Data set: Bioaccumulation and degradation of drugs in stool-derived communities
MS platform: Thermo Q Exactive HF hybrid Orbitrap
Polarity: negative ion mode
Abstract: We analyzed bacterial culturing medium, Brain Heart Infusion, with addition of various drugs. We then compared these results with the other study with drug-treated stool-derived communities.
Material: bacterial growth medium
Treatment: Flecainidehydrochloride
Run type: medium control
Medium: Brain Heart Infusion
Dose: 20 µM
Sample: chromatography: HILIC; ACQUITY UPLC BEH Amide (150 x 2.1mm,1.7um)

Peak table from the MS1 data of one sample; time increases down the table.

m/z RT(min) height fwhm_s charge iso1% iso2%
320.125 2.21 2.6e5 2 - - -
188.092 2.21 2.4e5 3 - - -
384.169 2.21 2.4e5 3 - - -
157.862 2.21 2.3e5 5 - - -
226.108 2.21 2.3e5 2 - - -
302.066 2.21 2.2e5 3 - - -
212.033 2.21 2.2e5 2 - - -
333.130 2.21 2.2e5 5 - - -
594.289 2.21 2.1e5 2 - - -
551.285 2.21 2.0e5 2 - - -
386.194 2.21 1.9e5 2 - - -
154.868 2.21 1.9e5 5 - - -
216.036 2.21 1.9e5 6 - - -
498.258 2.21 1.8e5 4 - - -
74.535 2.21 1.8e5 3 - - -
83.529 2.21 1.7e5 3 - - -
302.562 2.21 1.6e5 3 - - -
433.222 2.21 1.5e5 3 - - -
407.207 2.21 1.5e5 3 - - -
718.369 2.21 1.4e5 2 - - -
397.173 2.21 1.4e5 2 - - -
233.060 2.21 1.4e5 4 - - -
213.017 2.21 1.3e5 6 - - -
411.261 2.21 1.3e5 5 - - -
89.024 2.21 1.6e6 20 - - -
402.118 2.21 1.4e6 2 1 21 -
96.969 2.21 1.4e6 4 - - -
302.151 2.21 1.3e6 2 1 26 -
427.220 2.21 1.1e6 2 - - -
463.197 2.21 1.0e6 2 - - -
155.865 2.21 1.0e6 5 - - -
210.931 2.21 7.5e5 2 - - -
127.025 2.21 6.9e5 2 - - -
338.128 2.21 5.7e5 2 - - -
116.017 2.21 5.3e5 3 - - -
230.153 2.21 5.2e5 3 - - -
183.015 2.21 5.0e5 3 - - -
132.945 2.21 4.9e5 3 - - -
159.845 2.21 4.5e5 5 - - -
234.044 2.21 4.5e5 3 - - -
407.113 2.21 4.3e5 2 - - -
185.165 2.21 4.2e5 3 - - -
172.842 2.21 3.7e5 3 - - -
289.141 2.21 3.3e5 3 - - -
285.146 2.21 3.2e5 3 - - -
359.146 2.21 3.0e5 3 - - -
285.076 2.21 2.9e5 3 - - -
352.128 2.21 2.9e5 4 - - -
185.031 2.21 2.7e5 2 - - -
255.035 2.21 2.7e5 2 - - -
465.194 2.21 2.6e5 2 - - -
269.037 2.21 2.5e5 3 - - -
293.091 2.21 2.3e5 3 - - -
451.139 2.21 2.3e5 2 - - -
491.215 2.21 2.2e5 2 - - -
336.134 2.21 2.1e5 2 - - -
322.111 2.21 1.9e5 2 - - -
371.230 2.21 1.9e5 4 - - -
83.530 2.21 1.8e5 3 - - -
66.283 2.21 1.7e5 3 - - -
66.284 2.21 1.7e5 3 - - -
415.163 2.21 1.7e5 3 - - -
468.247 2.21 1.6e5 5 - - -
74.536 2.21 1.5e5 3 - - -
323.125 2.21 1.5e5 3 - - -
564.260 2.22 1.5e6 3 1 30 27
687.421 2.22 7.1e5 3 1 48 -
227.033 2.22 4.3e5 2 - - -
274.141 2.22 4.1e5 3 - - -
72.942 2.22 3.7e5 4 - - -
651.326 2.22 3.6e5 3 - - -
482.298 2.22 3.5e5 2 - - -
270.146 2.22 2.6e5 2 - - -
320.135 2.22 2.5e5 2 - - -
360.178 2.22 2.5e5 5 - - -
372.157 2.22 2.5e5 2 - - -
353.112 2.22 2.1e5 3 - - -
132.071 2.22 1.4e5 2 - - -
310.118 2.22 1.3e5 3 - - -
336.170 2.23 1.4e6 5 1 16 30
417.218 2.23 6.6e5 3 1 22 -
453.195 2.23 5.6e5 3 1 38 51
557.332 2.23 4.1e5 2 - - -
264.099 2.23 3.3e5 3 - - -
193.979 2.23 3.1e5 3 - - -
292.136 2.23 2.4e5 2 - - -
146.045 2.23 1.9e5 6 - - -
132.899 2.23 1.4e5 2 - - -
144.923 2.23 1.3e5 4 - - -
136.891 2.24 7.6e5 4 - - -
290.139 2.24 7.3e5 3 - - -
70.945 2.24 5.4e5 3 - - -
326.115 2.24 4.5e5 3 - - -
140.975 2.24 4.1e5 3 - - -
87.972 2.24 3.9e5 2 - - -
142.972 2.24 3.8e5 3 - - -
372.144 2.24 3.7e5 4 - - -
261.055 2.24 3.2e5 3 - - -
328.113 2.24 2.9e5 3 - - -
135.894 2.24 2.7e5 5 - - -
100.933 2.24 2.0e5 5 - - -
139.998 2.24 1.8e5 2 - - -
197.973 2.24 1.6e5 2 - - -
374.141 2.24 1.5e5 5 - - -
156.865 2.24 1.4e5 4 - - -
329.128 2.24 1.2e6 3 1 20 34
82.971 2.24 1.2e6 3 - - -
368.102 2.24 6.1e5 3 - - -
332.126 2.24 6.0e5 3 - - -
327.135 2.24 4.7e5 3 - - -
195.976 2.24 3.3e5 3 - - -
370.099 2.24 2.2e5 6 - - -
363.112 2.24 2.1e5 2 - - -
89.969 2.24 2.0e5 3 - - -
144.969 2.24 1.5e5 2 - - -
227.069 2.25 7.5e5 2 - - -
251.059 2.25 4.9e5 2 - - -
158.045 2.25 4.7e5 3 - - -
279.099 2.25 3.8e5 3 - - -
174.946 2.25 2.6e5 3 - - -
156.847 2.25 2.1e5 2 - - -
226.049 2.25 1.9e5 2 - - -
231.044 2.25 1.7e5 4 - - -
117.018 2.26 1.4e6 18 - - -
200.067 2.26 9.3e5 2 - - -
328.094 2.26 8.0e5 2 - - -
221.024 2.26 7.9e5 2 - - -
370.154 2.26 6.3e5 2 - - -
170.057 2.26 5.9e5 2 - - -
362.186 2.26 5.7e5 3 - - -
334.178 2.26 4.9e5 3 1 23 -
373.177 2.26 4.8e5 2 - - -
290.104 2.26 4.1e5 2 - - -
212.056 2.26 3.2e5 3 - - -
247.076 2.26 3.0e5 2 - - -
236.929 2.26 2.7e5 3 - - -
265.083 2.26 2.5e5 2 - - -
364.183 2.26 2.0e5 3 - - -
415.202 2.26 1.9e5 6 - - -
193.091 2.26 1.8e5 2 - - -
479.265 2.26 1.6e5 5 - - -
154.849 2.26 1.6e5 2 - - -
443.288 2.26 1.5e5 2 - - -
286.141 2.26 1.4e6 2 - - -
369.178 2.26 1.3e6 2 1 17 -
245.114 2.26 1.2e6 2 - - -
217.030 2.26 9.7e5 5 - - -
247.049 2.26 6.5e5 1 - - -
231.099 2.26 6.3e5 5 - - -
300.157 2.26 5.5e5 2 - - -
488.262 2.26 5.4e5 3 - - -
152.002 2.26 5.0e5 2 - - -
221.033 2.26 4.9e5 1 - - -
167.001 2.26 4.9e5 2 - - -
322.118 2.26 4.6e5 1 - - -
423.181 2.26 4.4e5 2 1 26 -
320.102 2.26 4.4e5 1 - - -
228.037 2.26 4.1e5 5 - - -
407.152 2.26 4.1e5 2 - - -
257.114 2.26 4.1e5 2 - - -
330.167 2.26 4.0e5 2 - - -
132.867 2.26 3.4e5 2 - - -
183.082 2.26 3.3e5 5 - - -
449.181 2.26 3.3e5 2 - - -
309.110 2.26 3.3e5 1 - - -
425.192 2.26 3.0e5 5 - - -
266.104 2.26 2.9e5 2 - - -
462.246 2.26 2.8e5 2 - - -
159.029 2.26 2.7e5 3 - - -
245.078 2.26 2.7e5 1 - - -
386.157 2.26 2.7e5 2 - - -
319.094 2.26 2.7e5 4 - - -
164.796 2.26 2.5e5 1 - - -
237.019 2.26 2.1e5 2 - - -
217.083 2.26 2.0e5 4 - - -
451.179 2.26 1.8e5 2 - - -
229.083 2.26 1.6e5 2 - - -
367.184 2.26 1.5e5 2 - - -
115.039 2.26 1.5e5 9 - - -
182.031 2.27 1.1e6 5 - - -
252.057 2.27 9.5e5 2 - - -
215.067 2.27 6.7e5 2 - - -
316.151 2.27 5.3e5 6 - - -
466.231 2.27 4.2e5 2 - - -
442.231 2.27 4.2e5 2 - - -
231.932 2.27 3.7e5 1 - - -
112.040 2.27 2.8e5 2 - - -
355.163 2.27 1.4e5 2 - - -
88.003 2.27 1.3e5 6 - - -
314.209 2.28 1.3e6 2 - - -
421.204 2.28 8.8e5 2 - - -
68.995 2.28 8.2e5 3 - - -
252.112 2.28 3.8e5 2 - - -
457.163 2.28 3.7e5 2 - - -
495.206 2.28 2.5e5 2 - - -
279.013 2.28 8.7e5 2 - - -
120.927 2.28 5.6e5 3 - - -
216.135 2.28 5.0e5 2 - - -
95.807 2.28 2.9e5 2 - - -
445.129 2.29 1.4e6 2 - - -
